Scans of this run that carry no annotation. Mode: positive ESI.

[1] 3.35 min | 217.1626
(98.9776;39)
(83.0514;7)
(82.0338;7)
(74.9351;14)
(72.0820;100)
(57.0596;7)
(55.0562;10)

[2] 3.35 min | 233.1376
(233.1402;15)
(187.1254;100)
(170.0986;12)
(160.1242;6)
(119.0777;6)
(103.0581;6)
(98.9776;9)
(85.0795;6)
(72.0808;9)
(71.9508;6)

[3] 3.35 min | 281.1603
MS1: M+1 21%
(263.2211;11)
(241.1343;11)
(215.1005;6)
(208.0867;6)
(204.9946;6)
(203.8653;6)
(198.9847;11)
(194.9061;6)
(190.1016;6)
(189.0413;6)
(187.1312;11)
(183.1899;6)
(172.0673;6)
(165.0087;6)
(164.0029;6)
(162.1275;6)
(161.0236;6)
(152.0725;11)
(151.0344;17)
(150.0309;11)
(149.0342;6)
(148.0288;6)
(141.1180;6)
(140.8426;6)
(138.9179;6)
(138.0959;6)
(136.8880;6)
(136.0769;100)
(135.0722;6)
(134.0663;6)
(123.9715;6)
(119.0577;6)
(115.0619;6)
(110.9669;6)
(105.0018;6)
(91.0571;11)

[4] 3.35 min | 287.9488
(282.3230;50)
(279.8443;50)
(270.0157;50)
(265.9941;50)
(228.0546;43)
(224.2020;43)
(219.8214;43)
(219.2779;50)
(213.1078;50)
(211.0694;50)
(202.2312;43)
(200.9183;43)
(197.1413;43)
(195.1946;43)
(186.8871;50)
(178.0245;50)
(172.9533;50)
(163.0863;50)
(160.8185;50)
(147.9330;50)
(138.1371;50)
(136.0802;100)
(133.1063;50)
(132.0480;50)
(123.0064;50)
(119.0807;50)
(116.0954;50)
(107.0741;50)
(106.0890;50)
(89.8914;50)
(75.0227;50)
(70.0455;50)
(69.0493;50)
(61.0276;50)
(51.0334;50)
(46.0654;50)

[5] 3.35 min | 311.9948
(231.1146;7)
(189.1050;7)
(188.8346;10)
(166.0901;28)
(152.0067;14)
(137.0491;10)
(136.0687;7)
(130.0563;7)
(120.0858;100)
(102.0576;20)
(60.0446;17)

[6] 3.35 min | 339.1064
(274.9919;5)
(256.9702;100)
(214.9624;4)
(154.9368;4)
(98.9762;29)

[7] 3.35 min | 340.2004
(257.9737;11)
(256.9747;19)
(166.0882;62)
(130.0563;8)
(120.0812;100)
(102.0576;17)
(98.9748;8)
(60.0468;8)
(46.0664;23)

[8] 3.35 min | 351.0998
(276.8291;50)
(270.2259;50)
(268.8715;50)
(257.9872;100)
(256.9521;50)
(255.0476;50)
(239.2264;50)
(238.7484;50)
(231.7474;50)
(228.2499;50)
(226.9989;50)
(221.1131;50)
(219.0449;50)
(215.1685;50)
(209.8054;50)
(208.8822;50)
(201.0238;50)
(186.8353;50)
(175.0500;50)
(173.1012;50)
(168.1558;50)
(166.0882;100)
(161.1966;50)
(136.0638;50)
(132.8729;50)
(129.8272;50)
(122.9253;50)
(120.0858;100)
(113.8726;100)
(102.0576;50)
(99.0545;50)
(72.8812;50)
(59.0631;100)
(53.9079;50)
(49.9469;50)
(47.9490;50)

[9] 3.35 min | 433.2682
(433.2710;50)
(426.4093;50)
(387.1492;50)
(362.3624;50)
(354.0267;50)
(351.1424;100)
(348.3276;50)
(344.1722;50)
(341.8895;50)
(329.9793;43)
(328.9028;50)
(326.9178;43)
(325.7246;43)
(325.0452;43)
(321.3817;43)
(318.2200;43)
(312.9224;50)
(291.0750;100)
(286.1281;50)
(285.7360;50)
(272.9356;50)
(269.0605;50)
(256.9747;50)
(254.0811;100)
(248.3078;50)
(199.1076;50)
(172.9607;50)
(170.0381;50)
(165.0755;100)
(161.1395;50)
(125.0583;50)
(101.0068;50)
(99.9433;50)
(94.9439;50)
(70.0702;50)
(57.0554;50)

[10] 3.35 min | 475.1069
(439.8750;33)
(422.7085;33)
(414.9631;33)
(400.8061;33)
(400.0609;33)
(396.9048;33)
(392.9111;33)
(392.0898;33)
(386.8064;33)
(385.0505;33)
(372.8981;33)
(370.1621;33)
(357.1538;33)
(352.7243;33)
(348.9023;33)
(344.0132;33)
(343.0650;33)
(338.4189;33)
(330.8171;67)
(294.9601;33)
(274.9896;33)
(265.1993;33)
(256.9769;100)
(255.8764;33)
(231.1082;33)
(217.9688;33)
(196.9500;33)
(180.1893;33)
(159.0058;33)
(150.0533;33)
(145.9110;33)
(98.9203;33)
(86.1028;33)
(81.0844;33)
(79.9482;33)
(71.9460;33)

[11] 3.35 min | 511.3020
(504.4489;100)
(494.3488;100)
(490.6779;100)
(471.3317;100)
(448.2262;100)
(440.1138;100)
(415.8396;100)
(414.1018;100)
(395.3133;100)
(378.8460;100)
(373.9518;100)
(372.8981;100)
(365.9427;86)
(365.2897;86)
(363.9908;86)
(363.4012;86)
(357.3345;86)
(356.4159;86)
(356.0101;86)
(349.9320;100)
(327.8332;100)
(325.2454;100)
(319.3366;100)
(310.1714;100)
(296.9329;100)
(272.1723;100)
(269.1297;100)
(267.0380;100)
(256.9724;100)
(253.0227;100)
(250.7632;100)
(223.0546;100)
(217.1707;100)
(154.8091;100)
(149.1680;100)
(75.0142;100)

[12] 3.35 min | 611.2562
(511.2455;67)
(475.1012;33)
(464.8643;33)
(450.9230;33)
(446.0925;33)
(416.0545;67)
(409.9370;33)
(401.0087;33)
(395.2378;33)
(382.8997;33)
(380.4232;33)
(376.1918;33)
(356.0923;100)
(355.0799;100)
(343.6692;33)
(343.2655;33)
(317.1204;67)
(288.9377;33)
(282.0586;33)
(281.0564;67)
(272.7708;67)
(268.7217;33)
(268.1737;33)
(268.0057;67)
(267.0036;67)
(222.0775;33)
(221.0943;100)
(189.7917;33)
(186.1904;33)
(161.8467;33)
(155.0680;33)
(147.0643;67)
(133.0852;33)
(103.9832;67)
(93.9959;33)
(78.9536;33)

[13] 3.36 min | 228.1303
(213.1202;43)
(211.9626;43)
(210.9020;43)
(186.0677;43)
(182.8268;43)
(180.9353;43)
(180.7973;43)
(178.0002;43)
(175.0742;43)
(171.1873;43)
(169.9080;43)
(168.1576;43)
(167.0605;43)
(165.0593;50)
(164.1163;43)
(163.8770;43)
(163.2012;43)
(162.1866;43)
(159.8221;43)
(158.8446;43)
(153.0672;50)
(150.1222;43)
(149.0788;43)
(148.1280;43)
(146.0961;43)
(145.9144;50)
(143.8760;43)
(130.0467;50)
(127.0733;50)
(126.0362;100)
(112.0548;50)
(109.0684;50)
(103.0082;50)
(98.9762;50)
(84.0534;50)
(81.0452;100)

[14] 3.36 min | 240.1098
(227.7725;25)
(225.0572;25)
(204.1764;25)
(197.1709;25)
(196.1264;50)
(189.1031;25)
(181.2019;21)
(180.9863;21)
(180.1233;25)
(179.1514;21)
(177.8896;21)
(177.1275;25)
(169.1048;21)
(167.0859;21)
(166.7917;21)
(166.0593;25)
(164.0551;25)
(157.9126;21)
(155.0733;21)
(154.0756;21)
(153.8977;21)
(153.1559;21)
(153.0063;21)
(152.0829;21)
(151.0932;25)
(138.9626;25)
(136.0769;25)
(124.0420;25)
(99.9784;50)
(98.9776;100)
(93.0242;25)
(83.0898;25)
(73.0313;25)
(54.9874;50)
(46.0702;25)
(45.0344;50)

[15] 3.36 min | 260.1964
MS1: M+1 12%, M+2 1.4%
(85.0316;100)

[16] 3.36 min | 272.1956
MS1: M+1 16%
(144.1104;5)
(98.9804;6)
(85.0303;100)
(60.0817;6)

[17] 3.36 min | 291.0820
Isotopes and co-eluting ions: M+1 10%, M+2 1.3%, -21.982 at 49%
(159.0324;100)

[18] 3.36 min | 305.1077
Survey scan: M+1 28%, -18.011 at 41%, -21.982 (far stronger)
(291.0822;5)
(289.3464;5)
(287.2537;5)
(287.0799;5)
(283.9500;5)
(270.0666;10)
(269.9072;5)
(244.7640;10)
(239.2221;4)
(238.9374;4)
(238.0671;4)
(236.8262;5)
(235.8345;4)
(233.9907;4)
(221.1904;10)
(218.1016;4)
(217.1024;4)
(216.2666;4)
(215.1149;4)
(214.9624;4)
(214.0506;4)
(213.2618;4)
(208.9208;4)
(208.1881;4)
(206.8358;5)
(205.1153;4)
(189.1244;5)
(163.9256;5)
(162.0685;5)
(159.0360;100)
(145.0262;10)
(137.1183;5)
(81.0680;5)
(46.9009;5)
(46.0645;10)
(41.9167;5)

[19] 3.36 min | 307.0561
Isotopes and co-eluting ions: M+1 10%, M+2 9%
(300.7204;20)
(292.8760;20)
(288.8805;40)
(283.9382;20)
(252.0311;20)
(247.1908;20)
(245.0170;17)
(244.1136;20)
(243.0258;17)
(240.9685;17)
(239.8485;17)
(232.1434;17)
(228.0504;17)
(225.9478;20)
(225.0193;100)
(222.1299;17)
(221.2657;17)
(220.1404;17)
(218.0435;17)
(214.8635;20)
(213.2125;17)
(211.8848;17)
(209.8990;17)
(208.0746;17)
(206.8560;20)
(205.0871;17)
(195.1495;40)
(176.0331;20)
(175.0091;100)
(158.9987;20)
(157.1928;20)
(124.8949;20)
(98.9566;20)
(97.0174;20)
(62.9752;20)
(48.0152;20)

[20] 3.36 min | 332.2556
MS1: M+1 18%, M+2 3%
(332.2527;17)
(159.0307;73)
(145.0516;5)
(135.1245;5)
(85.0303;100)
(69.0727;5)
(60.0817;7)

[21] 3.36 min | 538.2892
(417.0356;26)
(350.7265;9)
(346.0207;9)
(344.6835;9)
(344.2531;9)
(343.0260;18)
(342.0299;9)
(338.9724;9)
(332.2604;18)
(299.7074;9)
(298.9877;9)
(297.6890;9)
(297.0831;9)
(283.0532;26)
(282.0634;9)
(281.0659;26)
(277.1122;9)
(270.1104;9)
(269.0997;9)
(260.2268;9)
(247.8806;9)
(241.0187;9)
(232.7884;18)
(223.0861;9)
(207.0400;9)
(185.9949;9)
(159.0307;18)
(147.0728;9)
(138.0480;18)
(137.0508;100)
(103.9589;9)
(101.0704;9)
(94.8836;9)
(85.0316;26)
(75.9654;9)
(51.9835;9)

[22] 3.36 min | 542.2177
(542.2126;100)
(514.7086;11)
(498.9623;11)
(488.8616;11)
(487.2720;11)
(484.8521;11)
(465.0432;33)
(440.9840;11)
(433.1394;22)
(425.3044;11)
(424.8060;11)
(424.1169;11)
(413.8960;11)
(406.1698;11)
(392.9334;11)
(388.7825;11)
(385.3760;11)
(377.1602;11)
(365.6820;11)
(365.3703;11)
(344.9888;11)
(333.0166;11)
(322.3070;11)
(290.9479;11)
(283.0698;11)
(281.0470;11)
(274.0862;11)
(259.8574;11)
(231.0035;11)
(206.2420;11)
(141.1230;11)
(137.0442;11)
(106.0571;11)
(99.0237;11)
(77.0595;11)
(48.9940;11)

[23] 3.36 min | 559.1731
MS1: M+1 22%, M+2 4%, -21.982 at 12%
(291.0798;100)
(159.0324;32)

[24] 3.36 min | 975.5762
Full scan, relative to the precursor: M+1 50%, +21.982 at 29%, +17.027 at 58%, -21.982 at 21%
(649.5430;5)
(291.0822;100)
(159.0324;10)

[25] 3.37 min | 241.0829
(154.0477;22)
(98.9776;100)

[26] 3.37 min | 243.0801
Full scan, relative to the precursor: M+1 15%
(243.0762;6)
(239.9987;6)
(197.0802;13)
(185.0320;6)
(183.9630;6)
(181.9272;6)
(180.1064;6)
(162.0972;5)
(161.9308;5)
(161.0860;6)
(159.7990;5)
(158.9651;5)
(157.8190;5)
(157.0272;5)
(156.0443;100)
(155.0680;6)
(154.9368;6)
(154.0459;19)
(153.0081;5)
(151.1778;13)
(143.0074;19)
(142.8613;6)
(141.0178;6)
(139.0206;6)
(119.0777;19)
(118.0692;19)
(115.0182;6)
(112.0176;6)
(111.0573;6)
(110.0215;6)
(100.9744;25)
(98.9790;77)
(77.0422;13)
(58.9595;6)
(54.9885;6)
(42.0342;6)

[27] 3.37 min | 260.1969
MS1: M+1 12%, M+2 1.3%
(85.0316;100)

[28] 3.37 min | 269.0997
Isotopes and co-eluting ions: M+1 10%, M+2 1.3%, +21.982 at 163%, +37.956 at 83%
(137.0508;100)

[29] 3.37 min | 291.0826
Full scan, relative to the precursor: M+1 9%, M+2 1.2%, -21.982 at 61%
(159.0324;100)

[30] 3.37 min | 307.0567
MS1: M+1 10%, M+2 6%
(225.0172;9)
(175.0035;29)
(159.0360;100)
(151.0932;4)

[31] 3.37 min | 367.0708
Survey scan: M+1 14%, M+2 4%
(253.0272;5)
(244.1664;5)
(235.0216;100)
(193.0076;5)
(190.1036;5)
(176.1506;8)
(174.9998;35)
(137.0491;49)
(99.0979;10)
(98.9776;13)
(59.0610;5)

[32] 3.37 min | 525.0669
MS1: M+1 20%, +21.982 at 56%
(465.0462;45)
(455.1017;30)
(364.9487;15)
(332.9935;100)
(328.3500;15)
(322.0320;15)
(321.7219;15)
(298.1451;15)
(287.1727;15)
(272.9728;15)
(270.8362;15)
(257.1099;15)
(256.9837;15)
(254.0050;15)
(235.0302;61)
(224.8991;15)
(208.0868;15)
(207.7909;15)
(203.9978;15)
(201.9016;15)
(174.9961;45)
(153.0602;15)
(145.9501;15)
(137.0508;30)
(136.8304;15)
(135.1245;15)
(124.9687;15)
(113.9326;15)
(100.8798;15)
(98.9748;15)
(96.1183;15)
(87.1151;15)
(77.0866;15)
(67.8922;15)
(65.9973;15)
(53.0262;15)

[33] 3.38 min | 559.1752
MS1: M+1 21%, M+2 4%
(291.0822;100)
(159.0324;31)

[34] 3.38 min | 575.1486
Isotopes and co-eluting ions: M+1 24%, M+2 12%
(307.0558;100)
(291.0822;62)
(175.0091;4)
(159.0324;12)

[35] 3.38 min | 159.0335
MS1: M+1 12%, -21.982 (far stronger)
(126.1608;7)
(123.9308;7)
(120.9513;7)
(116.9950;7)
(115.1569;7)
(113.1090;7)
(112.0354;7)
(111.0587;7)
(107.8827;8)
(106.9200;7)
(104.0821;7)
(102.0604;7)
(100.9390;7)
(98.9761;100)
(97.9581;8)
(86.9328;8)
(84.0701;7)
(82.8683;7)
(76.9263;8)
(76.0266;7)
(73.0252;7)
(71.9567;16)
(68.9594;7)
(68.0521;7)
(67.9269;7)
(63.8930;7)
(62.9573;7)
(57.9388;8)
(56.9704;7)
(54.9874;32)
(53.0753;7)
(52.0088;7)
(46.9866;7)
(46.0330;7)
(43.0166;7)
(41.9085;7)

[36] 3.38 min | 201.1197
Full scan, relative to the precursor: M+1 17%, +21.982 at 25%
(183.0834;7)
(180.0874;7)
(167.9098;7)
(156.1496;7)
(156.0249;7)
(151.0724;6)
(150.0567;6)
(149.0170;6)
(148.8729;6)
(148.0441;6)
(147.0813;6)
(146.9177;7)
(142.8360;6)
(142.0376;6)
(141.1096;7)
(139.9716;7)
(139.1465;7)
(128.9703;14)
(120.1027;7)
(118.9473;14)
(111.0098;7)
(109.8726;7)
(101.9270;7)
(101.0082;14)
(99.9826;42)
(98.9775;100)
(97.0782;28)
(83.0014;7)
(81.0464;14)
(71.0879;14)
(70.0643;7)
(69.0668;7)
(65.0054;7)
(58.9951;14)
(56.9651;7)
(54.9885;7)

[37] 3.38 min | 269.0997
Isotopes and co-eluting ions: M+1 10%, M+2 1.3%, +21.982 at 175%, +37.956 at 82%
(137.0507;100)

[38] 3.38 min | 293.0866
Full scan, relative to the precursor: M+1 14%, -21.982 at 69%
(137.0507;100)

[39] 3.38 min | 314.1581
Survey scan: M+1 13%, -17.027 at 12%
(137.0507;100)

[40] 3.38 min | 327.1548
(137.0475;17)
(59.0620;100)
(42.0342;10)

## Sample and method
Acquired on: ABI Sciex 6600 TripleTOF
Run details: run type: pooled QC; sample source: MCF-7 cell; chromatography: Reversed phase; ACQUITY UPLC BEH Amide (100 x 2.1mm,1.7um); material: Breast cancer cells
Title: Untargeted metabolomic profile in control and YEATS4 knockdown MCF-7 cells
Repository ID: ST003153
